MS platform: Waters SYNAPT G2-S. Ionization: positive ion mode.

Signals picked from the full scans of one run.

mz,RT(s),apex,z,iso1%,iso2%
141.958,462,2.3e2,-,-,-
535.283,465,1.0e3,-,-,-
134.068,465,3.2e2,-,-,-
193.130,465,3.0e2,-,-,-
301.158,465,2.6e2,-,-,-
421.215,470,1.8e3,-,-,-
350.250,470,1.8e3,-,-,-
443.198,474,1.1e3,-,-,-
117.959,474,9.6e2,-,-,-
165.990,474,5.8e2,-,-,-
317.119,474,5.2e2,-,-,-
287.096,474,4.4e2,-,-,-
116.961,474,2.1e2,-,-,-
100.956,478,3.1e3,-,-,-
141.982,478,2.3e3,-,-,-
305.207,478,1.6e3,-,-,-
329.204,478,7.3e2,-,-,-
337.231,482,2.4e3,-,-,-
329.226,482,2.2e3,-,-,-
285.200,482,2.1e3,-,-,-
293.209,482,5.1e2,-,-,-
235.164,482,5.0e2,-,-,-
243.882,482,4.0e2,-,-,-
471.233,482,3.2e2,-,-,-
335.123,482,3.0e2,-,-,-
449.197,482,1.9e2,-,-,-
221.149,482,1.5e2,-,-,-
307.184,487,2.0e3,-,-,-
351.209,487,5.6e2,-,-,-
143.980,487,5.1e2,-,-,-
323.160,487,4.0e2,-,-,-
226.951,487,3.1e2,-,-,-
285.203,487,2.4e2,-,-,-
167.054,487,1.8e2,-,-,-
299.179,490,1.0e3,-,-,-
357.274,490,6.2e2,-,-,-
119.957,490,2.5e2,-,-,-
125.069,490,2.3e2,-,-,-
165.112,490,1.8e2,-,-,-
125.090,490,1.4e2,-,-,-
375.210,493,1.8e3,-,-,-
311.123,493,4.3e2,-,-,-
125.970,493,3.6e2,-,-,-
279.186,493,2.2e2,-,-,-
240.229,493,2.0e2,-,-,-
436.340,498,6.6e2,-,-,-
148.111,498,2.6e2,-,-,-
145.954,498,2.5e2,-,-,-
200.199,502,1.9e3,-,-,-
286.308,502,1.8e3,-,-,-
315.192,502,1.2e3,-,-,-
101.964,502,3.9e2,-,-,-
133.973,502,3.6e2,-,-,-
115.963,506,2.2e3,-,-,-
124.963,506,1.9e3,-,-,-
385.174,506,1.0e3,1,27,-
126.959,506,8.2e2,-,-,-
347.125,506,6.3e2,-,-,-
135.924,506,4.5e2,-,-,-
331.205,506,2.2e2,-,-,-
149.081,510,6.2e2,-,-,-
102.954,510,5.7e2,-,-,-
293.205,510,4.9e2,-,-,-
132.054,510,3.4e2,-,-,-
104.070,510,3.2e2,-,-,-
273.162,510,3.1e2,-,-,-
365.226,510,2.8e2,-,-,-
117.959,514,9.1e2,-,-,-
236.166,514,5.3e2,-,-,-
289.122,514,3.9e2,-,-,-
296.290,514,3.5e2,-,-,-
142.986,514,2.9e2,-,-,-
263.195,518,8.0e2,-,-,-
383.306,518,4.7e2,-,-,-
322.268,521,2.8e3,-,-,-
335.215,521,2.8e3,-,-,-
313.232,521,1.6e3,-,-,-
163.074,521,7.8e2,-,-,-
317.205,526,2.0e3,-,-,-
517.327,526,1.5e3,-,-,-
279.190,526,1.3e3,-,-,-
561.357,526,1.0e3,-,-,-
269.207,526,9.0e2,-,-,-
100.509,526,6.5e2,-,-,-
473.302,526,4.7e2,-,-,-
383.181,526,4.2e2,-,-,-
317.114,530,2.4e3,-,-,-
277.212,530,1.4e3,-,-,-
149.022,530,1.3e3,-,-,-
603.338,534,1.1e3,-,-,-
561.390,538,1.4e3,-,-,-
482.807,538,7.2e2,-,-,-
349.231,538,6.4e2,-,-,-
101.959,538,3.4e2,-,-,-
453.288,543,5.9e2,-,-,-
174.088,543,5.6e2,-,-,-
105.032,543,2.8e2,-,-,-
156.076,543,2.8e2,-,-,-
283.221,546,2.9e3,-,-,-
327.248,546,2.2e3,-,-,-
